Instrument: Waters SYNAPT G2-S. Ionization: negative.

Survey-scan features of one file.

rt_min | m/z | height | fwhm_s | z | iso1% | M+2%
7.75 | 453.210 | 3.9e2 | 11 | - | - | -
7.75 | 114.934 | 3.1e2 | 7 | - | - | -
7.75 | 393.134 | 3.0e2 | 6 | - | - | -
7.75 | 368.891 | 2.9e2 | 11 | - | - | -
7.75 | 170.944 | 2.2e2 | 4 | - | - | -
7.75 | 724.871 | 2.0e2 | 12 | - | - | -
7.75 | 359.108 | 1.9e2 | 6 | - | - | -
7.77 | 238.077 | 4.1e2 | 5 | - | - | -
7.77 | 478.847 | 2.5e2 | 34 | - | - | -
7.77 | 494.910 | 2.4e2 | 20 | - | - | -
7.77 | 172.886 | 2.1e2 | 6 | - | - | -
7.77 | 421.221 | 2.0e2 | 6 | - | - | -
7.77 | 262.927 | 1.9e2 | 20 | - | - | -
7.77 | 453.925 | 1.8e2 | 11 | - | - | -
7.79 | 206.898 | 7.4e2 | 8 | - | - | -
7.79 | 555.214 | 5.1e2 | 5 | - | - | -
7.79 | 410.860 | 4.9e2 | 20 | - | - | -
7.79 | 469.219 | 3.5e2 | 4 | - | - | -
7.79 | 224.062 | 3.1e2 | 27 | - | - | -
7.79 | 89.024 | 2.6e2 | 8 | - | - | -
7.79 | 292.984 | 2.5e2 | 6 | - | - | -
7.79 | 396.890 | 2.4e2 | 16 | - | - | -
7.79 | 441.224 | 1.9e2 | 14 | - | - | -
7.81 | 268.867 | 4.9e2 | 9 | - | - | -
7.81 | 200.882 | 4.0e2 | 9 | - | - | -
7.81 | 179.071 | 3.7e2 | 4 | - | - | -
7.81 | 471.234 | 3.4e2 | 4 | - | - | -
7.81 | 466.889 | 3.4e2 | 21 | - | - | -
7.81 | 546.833 | 3.3e2 | 13 | - | - | -
7.81 | 303.006 | 2.8e2 | 6 | - | - | -
7.81 | 258.085 | 2.0e2 | 10 | - | - | -
7.82 | 584.231 | 4.5e2 | 30 | - | - | -
7.82 | 287.611 | 3.9e2 | 25 | - | - | -
7.86 | 553.172 | 4.6e2 | 8 | - | - | -
7.86 | 309.099 | 4.3e2 | 12 | - | - | -
7.86 | 307.197 | 3.2e2 | 8 | - | - | -
7.86 | 467.306 | 3.1e2 | 9 | - | - | -
7.87 | 838.743 | 5.1e2 | 5 | - | - | -
7.90 | 839.221 | 6.0e2 | 6 | - | - | -
7.90 | 289.618 | 5.2e2 | 11 | - | - | -
7.90 | 816.203 | 5.0e2 | 11 | - | - | -
7.90 | 454.216 | 4.6e2 | 5 | - | - | -
7.90 | 600.225 | 4.4e2 | 21 | - | - | -
7.92 | 435.236 | 7.9e2 | 12 | - | - | -
7.92 | 915.487 | 5.6e2 | 7 | - | - | -
7.92 | 403.248 | 4.2e2 | 12 | - | - | -
7.92 | 325.183 | 2.4e2 | 23 | - | - | -
7.94 | 536.206 | 8.0e2 | 9 | - | - | -
7.94 | 921.502 | 5.6e2 | 8 | - | - | -
7.94 | 553.210 | 5.4e2 | 5 | - | - | -
7.94 | 545.201 | 4.8e2 | 4 | - | - | -
7.95 | 683.169 | 4.9e2 | 6 | - | - | -
7.95 | 1000.442 | 4.7e2 | 3 | - | - | -
7.95 | 989.494 | 4.5e2 | 3 | - | - | -
7.95 | 399.217 | 4.3e2 | 4 | - | - | -
7.95 | 521.258 | 4.2e2 | 5 | - | - | -
7.95 | 877.172 | 4.0e2 | 4 | - | - | -
7.95 | 605.153 | 3.4e2 | 10 | - | - | -
7.95 | 609.166 | 2.3e2 | 4 | - | - | -
7.97 | 637.164 | 7.9e2 | 5 | 1 | 45 | -
7.97 | 669.199 | 7.4e2 | 4 | 1 | 22 | -
7.97 | 555.208 | 5.0e2 | 6 | - | - | -
7.97 | 883.188 | 4.9e2 | 6 | - | - | -
7.97 | 310.931 | 4.7e2 | 7 | - | - | -
7.97 | 1035.492 | 4.3e2 | 10 | - | - | -
7.97 | 614.248 | 2.4e2 | 4 | - | - | -
7.97 | 805.170 | 2.3e2 | 11 | - | - | -
7.99 | 705.153 | 6.8e2 | 5 | 1 | 42 | -
7.99 | 1109.478 | 4.4e2 | 5 | - | - | -
7.99 | 841.124 | 2.2e2 | 10 | - | - | -
7.99 | 1177.497 | 1.8e2 | 7 | - | - | -
8.01 | 373.238 | 5.2e2 | 7 | - | - | -
8.01 | 737.187 | 3.5e2 | 13 | - | - | -
8.01 | 187.098 | 2.8e2 | 27 | - | - | -
8.01 | 209.078 | 2.0e2 | 18 | - | - | -
8.01 | 631.160 | 1.7e2 | 12 | - | - | -
8.02 | 739.181 | 7.3e2 | 6 | - | - | -
8.02 | 667.185 | 5.1e2 | 8 | - | - | -
8.02 | 807.168 | 3.6e2 | 4 | - | - | -
8.02 | 557.209 | 3.6e2 | 7 | - | - | -
8.02 | 881.164 | 2.9e2 | 6 | - | - | -
8.02 | 839.112 | 2.3e2 | 4 | - | - | -
8.02 | 342.181 | 1.7e2 | 7 | - | - | -
8.04 | 599.196 | 7.7e2 | 6 | - | - | -
8.04 | 813.188 | 7.5e2 | 5 | - | - | -
8.04 | 965.489 | 6.9e2 | 7 | - | - | -
8.04 | 466.223 | 6.5e2 | 5 | - | - | -
8.04 | 397.236 | 5.5e2 | 8 | - | - | -
8.04 | 703.138 | 5.3e2 | 5 | - | - | -
8.04 | 1101.463 | 2.4e2 | 9 | - | - | -
8.06 | 978.465 | 6.4e2 | 5 | - | - | -
8.06 | 281.621 | 4.9e2 | 39 | - | - | -
8.06 | 773.137 | 4.1e2 | 15 | - | - | -
8.06 | 527.210 | 3.8e2 | 9 | - | - | -
8.06 | 655.267 | 2.4e2 | 7 | - | - | -
8.06 | 509.201 | 2.1e2 | 10 | - | - | -
8.06 | 695.191 | 1.9e2 | 7 | - | - | -
8.06 | 89.025 | 1.9e2 | 8 | - | - | -
8.09 | 705.151 | 7.0e2 | 10 | - | - | -
8.09 | 809.184 | 6.8e2 | 12 | - | - | -
8.09 | 602.214 | 4.7e2 | 12 | - | - | -
8.09 | 497.249 | 4.2e2 | 7 | - | - | -
8.09 | 681.234 | 3.2e2 | 8 | - | - | -
8.09 | 408.079 | 2.6e2 | 8 | - | - | -
8.09 | 284.268 | 2.3e2 | 16 | - | - | -
8.09 | 600.233 | 2.0e2 | 12 | - | - | -
8.09 | 279.126 | 2.0e2 | 6 | - | - | -
8.09 | 276.172 | 1.6e2 | 9 | - | - | -
8.10 | 154.947 | 5.9e2 | 26 | - | - | -
8.10 | 172.958 | 3.1e2 | 36 | - | - | -
8.10 | 272.888 | 1.5e2 | 10 | - | - | -
8.12 | 224.061 | 4.0e2 | 10 | - | - | -
8.12 | 238.931 | 3.1e2 | 18 | - | - | -
8.12 | 450.881 | 2.8e2 | 10 | - | - | -
8.12 | 300.808 | 2.7e2 | 4 | - | - | -
8.12 | 178.052 | 1.7e2 | 11 | - | - | -
8.12 | 343.873 | 1.4e2 | 4 | - | - | -
8.14 | 341.177 | 7.1e2 | 25 | - | - | -
8.14 | 378.917 | 7.1e2 | 10 | - | - | -
8.14 | 546.833 | 3.2e2 | 9 | - | - | -
8.14 | 224.938 | 2.4e2 | 10 | - | - | -
8.14 | 162.894 | 2.1e2 | 11 | - | - | -
8.14 | 214.914 | 1.4e2 | 11 | - | - | -
8.15 | 384.934 | 8.0e2 | 10 | - | - | -
8.15 | 452.921 | 7.3e2 | 9 | - | - | -
8.15 | 168.990 | 5.7e2 | 16 | - | - | -
8.15 | 520.909 | 5.3e2 | 7 | - | - | -
8.15 | 533.227 | 3.6e2 | 8 | - | - | -
8.17 | 489.211 | 3.0e2 | 11 | - | - | -
8.19 | 196.943 | 7.8e2 | 4 | - | - | -
8.19 | 963.480 | 3.8e2 | 11 | - | - | -
8.19 | 303.005 | 2.6e2 | 23 | - | - | -
8.21 | 972.506 | 6.6e2 | 4 | - | - | -
8.21 | 1039.484 | 5.9e2 | 10 | - | - | -
8.21 | 427.247 | 5.7e2 | 7 | - | - | -
8.21 | 881.175 | 5.5e2 | 6 | - | - | -
8.21 | 603.139 | 3.8e2 | 3 | - | - | -
8.21 | 839.110 | 2.9e2 | 11 | - | - | -
8.21 | 406.117 | 2.7e2 | 6 | - | - | -
8.21 | 311.221 | 2.5e2 | 10 | - | - | -
8.21 | 693.190 | 1.7e2 | 9 | - | - | -
8.21 | 307.158 | 1.6e2 | 10 | - | - | -
8.21 | 503.252 | 1.5e2 | 6 | - | - | -
8.22 | 399.216 | 5.9e2 | 14 | - | - | -
8.22 | 232.925 | 5.5e2 | 24 | - | - | -
8.22 | 735.170 | 3.7e2 | 11 | - | - | -
8.22 | 814.188 | 3.5e2 | 10 | - | - | -
8.22 | 368.801 | 2.9e2 | 8 | - | - | -
8.22 | 949.159 | 2.7e2 | 11 | - | - | -
8.22 | 621.180 | 2.7e2 | 14 | - | - | -
8.24 | 615.173 | 8.1e2 | 10 | - | - | -
8.24 | 1107.477 | 2.4e2 | 10 | - | - | -
8.24 | 257.847 | 1.9e2 | 11 | - | - | -
8.27 | 146.961 | 6.2e2 | 17 | - | - | -
8.27 | 588.896 | 3.9e2 | 17 | - | - | -
8.27 | 102.957 | 2.8e2 | 18 | - | - | -
8.27 | 195.905 | 2.5e2 | 15 | - | - | -
8.29 | 612.246 | 4.5e2 | 9 | - | - | -
8.29 | 280.115 | 3.7e2 | 19 | - | - | -
8.29 | 388.253 | 3.7e2 | 22 | - | - | -
8.29 | 672.197 | 3.4e2 | 11 | - | - | -
8.29 | 157.011 | 2.4e2 | 42 | - | - | -
8.29 | 480.275 | 2.2e2 | 9 | - | - | -
8.29 | 375.139 | 2.2e2 | 15 | - | - | -
8.29 | 687.107 | 2.1e2 | 10 | - | - | -
8.30 | 423.274 | 6.6e2 | 8 | - | - | -
8.30 | 534.193 | 6.5e2 | 4 | - | - | -
8.30 | 551.195 | 6.0e2 | 8 | - | - | -
8.30 | 406.163 | 4.5e2 | 9 | - | - | -
8.30 | 573.175 | 4.1e2 | 10 | - | - | -
8.30 | 406.028 | 4.1e2 | 11 | - | - | -
8.30 | 435.207 | 4.1e2 | 7 | - | - | -
8.30 | 959.462 | 3.8e2 | 8 | - | - | -
8.30 | 1027.446 | 2.5e2 | 6 | - | - | -
8.30 | 339.199 | 2.2e2 | 24 | - | - | -
8.30 | 406.094 | 1.9e2 | 9 | - | - | -
8.32 | 1105.457 | 8.6e2 | 7 | 1 | 58 | -
8.32 | 963.471 | 8.4e2 | 3 | 1 | 50 | -
8.32 | 599.196 | 8.3e2 | 4 | - | - | -
8.32 | 703.137 | 8.2e2 | 12 | - | - | -
8.32 | 427.244 | 7.6e2 | 4 | - | - | -
8.32 | 543.188 | 6.4e2 | 5 | - | - | -
8.32 | 1063.401 | 4.8e2 | 6 | 1 | 73 | -
8.32 | 1173.451 | 4.7e2 | 9 | - | - | -
8.32 | 585.262 | 4.2e2 | 7 | - | - | -
8.32 | 553.194 | 4.2e2 | 11 | - | - | -
8.32 | 406.069 | 4.0e2 | 10 | - | - | -
8.32 | 406.013 | 3.9e2 | 11 | - | - | -
8.32 | 558.227 | 3.5e2 | 12 | - | - | -
8.32 | 697.119 | 2.7e2 | 9 | - | - | -
8.32 | 601.190 | 2.6e2 | 12 | - | - | -
8.32 | 422.227 | 2.2e2 | 7 | - | - | -
8.32 | 410.284 | 1.7e2 | 6 | - | - | -
8.34 | 509.211 | 8.2e2 | 5 | - | - | -
8.34 | 321.210 | 7.4e2 | 26 | - | - | -
8.34 | 417.227 | 6.6e2 | 5 | - | - | -
8.34 | 323.221 | 4.6e2 | 7 | - | - | -
8.34 | 585.234 | 3.0e2 | 5 | - | - | -
8.35 | 308.099 | 2.9e2 | 33 | - | - | -
8.35 | 680.227 | 2.4e2 | 22 | - | - | -
